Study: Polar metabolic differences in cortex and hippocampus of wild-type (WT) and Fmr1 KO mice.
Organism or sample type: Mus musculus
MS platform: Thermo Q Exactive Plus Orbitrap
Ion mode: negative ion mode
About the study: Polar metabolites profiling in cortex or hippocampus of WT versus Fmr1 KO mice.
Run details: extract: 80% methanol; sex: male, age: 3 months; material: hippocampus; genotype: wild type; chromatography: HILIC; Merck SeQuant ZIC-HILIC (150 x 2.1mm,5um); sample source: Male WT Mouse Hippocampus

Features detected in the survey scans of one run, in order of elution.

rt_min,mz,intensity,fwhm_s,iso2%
7.84,414.140,5.4e4,13,-
7.85,378.097,4.0e5,21,-
7.85,625.191,1.9e5,11,-
7.85,326.065,1.6e5,13,39
7.85,413.111,1.1e5,11,-
7.85,428.145,8.6e4,10,-
7.85,229.002,6.2e4,4,-
7.87,565.202,4.2e5,16,6
7.87,219.045,2.9e5,16,-
7.87,201.801,1.7e5,30,-
7.87,213.016,8.4e4,18,-
7.87,248.071,7.4e4,17,-
7.87,457.101,6.0e4,14,-
7.87,548.183,5.9e4,12,-
7.87,241.072,5.9e4,17,-
7.87,170.997,5.8e4,14,-
7.87,94.924,5.0e4,7,-
7.87,556.169,3.4e5,14,6
7.89,71.012,5.5e5,14,-
7.89,331.555,5.5e5,20,-
7.89,107.035,3.6e5,6,-
7.89,767.112,3.0e5,30,-
7.89,89.042,2.4e5,6,-
7.89,148.051,1.6e5,4,-
7.89,555.173,1.0e5,10,-
7.89,189.077,7.6e4,9,-
7.89,501.130,6.8e4,15,-
7.89,372.012,5.5e4,5,-
7.89,158.846,5.3e4,6,-
7.91,226.048,4.8e5,21,-
7.91,388.025,1.3e5,9,-
7.91,511.102,7.8e4,22,-
7.91,136.862,7.5e4,20,-
7.91,352.549,5.7e4,13,-
7.91,247.040,5.7e4,10,-
7.91,234.044,4.9e4,13,-
7.92,270.946,3.9e5,11,104
7.92,439.090,1.8e5,16,-
7.92,321.002,1.7e5,12,-
7.92,390.023,1.4e5,8,-
7.92,536.067,7.7e4,10,-
7.94,170.045,6.3e5,16,-
7.94,487.148,3.5e5,14,-
7.94,80.915,3.0e5,30,-
7.94,157.036,2.6e5,18,-
7.94,245.078,1.6e5,14,-
7.94,125.000,1.4e5,18,-
7.94,768.111,1.3e5,23,-
7.94,486.152,1.1e5,11,-
7.94,227.007,1.0e5,9,-
7.94,193.815,8.6e4,16,-
7.94,148.032,7.4e4,17,-
7.94,88.011,7.3e4,14,-
7.94,77.025,5.9e4,14,-
7.94,428.109,2.1e5,15,-
7.94,261.055,5.6e4,13,-
7.96,96.968,5.4e5,7,-
7.96,206.030,4.6e5,84,-
7.96,253.130,3.4e5,21,-
7.96,319.099,3.0e5,18,-
7.96,78.917,3.0e5,31,-
7.96,119.034,2.7e5,23,-
7.96,319.003,2.1e5,12,-
7.96,220.082,1.9e5,12,-
7.96,98.060,1.5e5,16,-
7.96,163.024,1.4e5,8,-
7.96,103.002,1.0e5,10,-
7.96,344.075,9.8e4,6,-
7.96,94.028,6.6e4,17,-
7.96,467.056,6.3e4,25,-
7.96,254.933,5.6e4,8,-
7.96,72.797,5.3e4,8,-
7.97,230.997,1.4e5,21,-
7.98,83.012,4.2e5,32,-
7.98,149.044,2.6e5,21,-
7.98,134.893,1.8e5,17,-
7.98,226.987,1.7e5,10,-
7.98,227.007,1.5e5,6,-
7.98,211.083,9.6e4,8,-
7.98,244.023,7.8e4,16,-
7.98,72.008,6.6e4,6,-
7.98,252.935,5.1e4,8,-
7.99,368.037,8.3e4,33,-
8.01,174.012,5.6e5,31,-
8.01,185.012,4.6e5,18,-
8.01,74.023,2.8e5,17,-
8.01,586.141,2.0e5,11,-
8.01,281.081,1.5e5,14,-
8.01,245.007,1.1e5,12,-
8.01,190.050,1.0e5,13,-
8.01,345.983,9.5e4,5,-
8.01,610.134,8.1e4,4,-
8.01,246.057,5.7e4,20,-
8.01,288.120,1.8e5,24,-
8.01,232.082,1.1e5,21,-
8.01,375.153,1.0e5,11,-
8.01,372.053,5.9e4,34,-
8.01,551.172,5.2e4,14,-
8.03,239.077,5.8e5,18,-
8.03,346.126,3.3e5,12,-
8.03,549.175,1.6e5,16,-
8.03,255.032,1.1e5,25,-
8.03,94.924,1.0e5,13,-
8.03,174.040,9.1e4,18,-
8.03,187.061,9.0e4,11,-
8.03,346.002,6.4e4,6,-
8.03,238.127,5.6e4,9,-
8.04,698.079,2.9e5,16,-
8.04,680.245,1.1e5,16,46
8.04,435.173,5.6e4,16,-
8.06,424.033,5.5e5,24,-
8.06,211.001,4.3e5,25,-
8.06,77.014,1.4e5,8,-
8.06,734.229,1.2e5,11,-
8.06,191.067,9.5e4,16,-
8.06,86.023,9.0e4,6,-
8.06,158.846,7.3e4,8,-
8.06,208.001,6.8e4,16,-
8.06,450.030,5.1e4,9,-
8.06,143.034,4.9e4,6,-
8.06,229.996,5.7e5,24,-
8.06,346.084,3.3e5,25,-
8.06,406.022,1.5e5,11,-
8.06,406.011,1.1e5,18,-
8.06,344.092,1.0e5,25,-
8.06,644.268,8.5e4,13,-
8.06,426.022,5.4e4,6,-
8.08,96.968,5.0e5,14,-
8.08,209.989,4.0e5,24,-
8.08,576.031,3.7e5,17,40
8.08,228.999,3.0e5,21,-
8.08,130.050,2.8e5,10,-
8.08,423.142,2.3e5,10,-
8.08,865.299,2.3e5,14,-
8.08,130.056,2.2e5,6,-
8.08,100.011,2.0e5,24,-
8.08,276.057,1.9e5,21,-
8.08,346.021,1.9e5,26,-
8.08,145.002,1.8e5,30,-
8.08,92.927,1.7e5,18,-
8.08,256.050,1.7e5,16,-
8.08,346.266,1.5e5,10,-
8.08,112.011,1.5e5,25,-
8.08,215.032,1.1e5,13,-
8.08,172.024,1.1e5,18,-
8.08,243.027,9.9e4,23,-
8.08,240.080,9.1e4,7,-
8.08,154.014,9.1e4,20,-
8.08,141.091,8.7e4,13,-
8.08,242.067,8.5e4,14,-
8.08,221.066,8.1e4,14,-
8.08,277.058,6.7e4,16,-
8.08,346.097,1.5e5,25,-
8.08,317.112,9.6e4,20,-
8.08,318.076,7.1e4,14,-
8.08,245.087,5.3e4,23,-
8.10,127.050,3.8e5,6,-
8.10,404.015,2.7e5,20,-
8.10,98.966,2.3e5,20,-
8.10,478.128,2.3e5,18,-
8.10,211.986,1.8e5,18,-
8.10,134.864,1.6e5,33,-
8.10,142.991,1.2e5,18,-
8.10,919.206,1.2e5,7,-
8.10,346.103,1.1e5,9,-
8.10,685.280,9.5e4,9,-
8.10,89.014,8.2e4,7,-
8.10,286.105,6.2e4,15,-
8.10,418.112,5.7e4,17,-
8.10,239.140,5.5e4,25,-
8.10,259.105,5.4e4,4,-
8.11,346.008,1.1e5,11,-
8.13,190.035,6.0e5,35,-
8.13,130.056,2.6e5,7,-
8.13,188.020,2.3e5,18,-
8.13,226.984,2.0e5,21,-
8.13,795.178,1.6e5,20,-
8.13,816.351,1.4e5,7,-
8.13,425.139,8.9e4,11,-
8.13,96.992,7.6e4,18,-
8.13,89.030,7.5e4,11,-
8.13,167.035,6.3e4,8,-
8.13,227.106,4.9e4,13,-
8.13,649.304,1.2e5,13,-
8.15,231.098,5.6e5,23,-
8.15,299.105,5.4e5,10,-
8.15,203.075,1.4e5,21,-
8.15,358.415,1.1e5,14,-
8.15,229.012,1.0e5,17,-
8.15,97.149,9.5e4,13,-
8.15,303.104,8.1e4,28,-
8.15,127.002,7.3e4,10,-
8.15,136.862,5.1e4,6,-
8.15,609.198,3.4e5,14,-
8.15,346.262,1.6e5,3,-
8.15,345.984,1.3e5,7,-
8.15,430.175,1.3e5,10,-
8.15,518.235,9.7e4,13,-
8.15,425.036,9.1e4,20,-
8.17,131.058,4.6e5,18,-
8.17,164.835,3.6e5,25,-
8.17,97.027,2.9e5,18,-
8.17,105.018,1.6e5,27,-
8.17,112.984,1.1e5,23,-
8.17,190.017,1.0e5,8,-
8.17,93.044,6.7e4,20,-
8.18,428.178,3.6e5,10,-
8.18,319.091,1.2e5,14,-
8.20,131.034,6.0e5,14,-
8.20,173.081,4.5e5,34,-
8.20,159.065,4.1e5,39,-
8.20,237.124,3.8e5,31,-
8.20,103.039,1.4e5,20,-
8.20,346.009,1.4e5,11,-
8.20,142.050,1.4e5,6,-
8.20,116.034,9.8e4,21,-
8.20,655.343,7.2e4,7,-
8.20,346.015,1.8e5,22,-
8.20,610.200,8.1e4,17,-
8.22,283.114,5.4e5,10,-
8.22,739.265,3.6e5,16,-
8.22,86.514,2.7e5,25,-
8.22,78.957,2.3e5,27,-
8.22,215.114,2.1e5,17,-
8.22,155.064,2.0e5,20,-
8.22,870.335,1.9e5,10,-
8.22,345.844,1.8e5,16,-
8.22,78.955,1.2e5,27,-
8.22,215.129,8.6e4,6,-
8.22,304.078,2.4e5,11,-
8.22,523.271,2.0e5,10,-
8.22,341.150,7.4e4,14,-
8.24,132.056,5.4e5,4,-
8.24,392.201,4.3e5,7,-
8.24,83.024,3.5e5,4,-
8.24,499.108,2.6e5,11,-
8.24,90.008,2.3e5,10,-
8.24,654.340,2.2e5,7,-
8.24,924.242,2.1e5,16,-
8.24,88.047,2.1e5,10,-
8.24,120.055,1.9e5,6,-
8.24,362.102,1.7e5,21,-
8.24,152.043,1.7e5,20,-
8.24,192.990,1.6e5,8,-
8.24,88.044,1.4e5,10,-
8.24,185.154,9.2e4,6,-
8.24,174.076,6.4e4,6,-
8.25,558.065,2.5e5,17,-
8.25,346.265,1.8e5,9,-
8.25,426.022,5.6e4,11,-
8.27,321.106,7.1e4,14,-
8.27,408.012,6.5e4,24,-
8.27,669.341,1.1e5,8,-
8.27,365.052,7.3e4,17,-
8.29,402.165,3.5e5,10,-
8.29,276.131,2.8e5,6,-
8.29,125.017,1.2e5,10,-
8.29,538.271,8.2e4,7,-
8.29,158.081,6.5e4,8,-
8.29,299.088,5.8e4,11,-
8.29,407.201,1.5e5,7,-
8.29,345.995,1.3e5,12,-
8.29,648.285,6.9e4,6,-
8.29,435.173,6.1e4,9,-
8.31,181.028,6.1e5,18,-
8.31,298.113,4.7e5,7,-
8.31,284.089,2.4e5,24,-
8.31,187.108,1.9e5,17,-
8.31,99.055,1.3e5,7,-
8.31,73.568,8.9e4,8,-
8.31,286.105,5.4e4,6,-
8.31,517.216,5.4e4,6,-
8.34,139.983,5.3e5,13,-
8.34,126.010,4.7e5,4,-
8.34,302.100,4.7e5,27,-
8.34,98.023,2.7e5,30,-
8.34,84.044,2.1e5,17,-
8.34,733.210,1.8e5,6,-
8.34,538.083,1.8e5,12,-
8.34,275.089,1.5e5,10,-
8.34,113.047,1.5e5,20,-
8.34,157.086,1.3e5,30,-
8.34,386.147,1.2e5,7,-
8.34,95.979,1.2e5,20,-
8.34,364.091,1.2e5,12,-
8.34,514.107,1.2e5,10,-
8.34,602.140,8.6e4,7,-
8.34,299.099,7.5e4,16,-
8.34,808.172,7.1e4,7,-
8.34,110.024,6.6e4,10,-
8.34,356.051,9.1e4,12,-
8.36,101.071,6.0e5,15,-
8.36,144.066,5.8e5,17,-
8.36,125.034,5.7e5,13,-
8.36,337.089,3.1e5,7,-
8.36,168.081,2.3e5,24,-
8.36,542.059,2.0e5,28,-
8.36,123.997,2.0e5,7,-
8.36,378.105,1.9e5,13,-
8.36,302.055,1.9e5,10,-
8.36,89.020,1.9e5,11,-
8.36,243.062,1.6e5,10,-
8.36,173.045,1.3e5,14,-
8.36,336.105,1.1e5,7,-
8.36,277.059,1.1e5,8,-
8.36,255.077,1.1e5,6,-
8.36,195.055,7.6e4,13,-
8.36,346.269,7.4e4,6,-
8.36,187.072,7.3e4,6,-
8.36,313.113,2.3e5,10,-
8.36,285.073,7.8e4,11,-
8.36,346.119,7.1e4,4,-
8.36,433.113,5.0e4,6,-
8.38,261.073,5.3e5,12,-
8.38,170.045,4.9e5,13,-
8.38,200.056,4.7e5,14,-
8.38,115.075,4.1e5,102,-
8.38,292.059,4.1e5,9,-
8.38,167.043,3.7e5,10,-
8.38,653.140,3.5e5,8,-
8.38,124.015,2.6e5,6,-
8.38,73.028,2.2e5,32,-
8.38,511.161,1.7e5,4,-
8.38,636.176,1.6e5,6,-
8.38,917.480,1.6e5,10,-
8.38,727.156,1.6e5,7,-
8.38,493.053,1.5e5,9,-
8.38,209.030,1.3e5,14,-
8.38,380.092,1.2e5,9,-
8.38,259.057,1.1e5,13,-
8.38,86.023,9.7e4,14,-
8.38,257.176,7.5e4,10,-
8.38,258.081,7.0e4,10,-
8.38,280.013,6.2e4,6,-
8.38,247.039,5.7e4,6,-
8.38,666.071,5.4e4,8,-
8.38,314.019,5.1e4,4,-
8.39,596.085,3.5e5,8,8
8.39,381.110,2.4e5,11,-
8.39,298.024,1.7e5,6,-
8.39,427.114,1.6e5,6,-
8.39,281.045,1.4e5,27,-
8.39,254.034,1.1e5,13,-
8.41,116.070,5.4e5,115,-
8.41,124.020,4.8e5,6,-
8.41,71.012,3.8e5,6,-
8.41,108.011,3.8e5,20,-
8.41,99.044,3.1e5,21,-
8.41,270.077,2.5e5,12,-
8.41,294.029,1.6e5,10,-
8.41,285.022,1.1e5,13,-
8.41,111.019,8.9e4,8,-
8.41,241.011,8.7e4,14,-
8.41,436.113,5.1e4,4,-
8.41,522.088,5.3e5,8,-
8.41,505.106,4.8e5,9,14
8.41,253.002,2.3e5,10,-
8.41,632.117,1.2e5,10,-
8.43,316.034,4.6e5,9,-
8.43,721.101,3.3e5,11,-
8.43,102.018,2.8e5,41,-
8.43,145.079,2.5e5,7,-
8.43,204.051,1.8e5,14,-
8.43,234.991,9.1e4,13,-
8.43,314.067,8.1e4,8,-
8.43,353.096,7.6e4,4,-
8.43,491.153,6.8e4,17,-
8.43,250.144,5.4e4,3,-
8.44,665.069,1.5e5,10,-
8.44,631.123,1.2e5,9,-
8.44,357.027,1.1e5,11,-
8.44,423.095,8.7e4,8,-
8.45,175.048,3.6e5,6,-
8.45,110.035,3.0e5,31,-
8.45,162.048,2.8e5,15,-
8.45,175.002,2.3e5,6,-
8.45,196.984,2.0e5,18,-
8.45,846.115,1.2e5,6,-
8.45,374.054,1.2e5,7,-
8.45,412.032,7.2e4,4,-
8.45,470.061,7.0e4,7,-
8.45,392.064,6.7e4,4,-
8.45,395.029,5.2e4,6,-
8.46,379.069,4.6e5,9,-
8.46,361.047,2.6e5,17,-
8.46,273.042,8.0e4,8,-
8.48,630.121,6.2e5,10,-
8.48,375.038,4.9e5,15,-
8.48,201.021,2.9e5,20,-
8.48,490.150,2.9e5,15,-
8.48,367.052,1.7e5,13,-
8.48,365.036,1.4e5,10,-
8.48,249.055,1.3e5,15,-
8.48,378.072,1.3e5,14,-
8.48,390.049,1.2e5,10,-
8.48,646.049,9.7e4,13,-
8.48,385.063,8.7e4,6,-
8.48,337.078,7.3e4,4,-
8.48,305.903,6.1e4,7,-
8.50,175.012,4.9e5,6,-
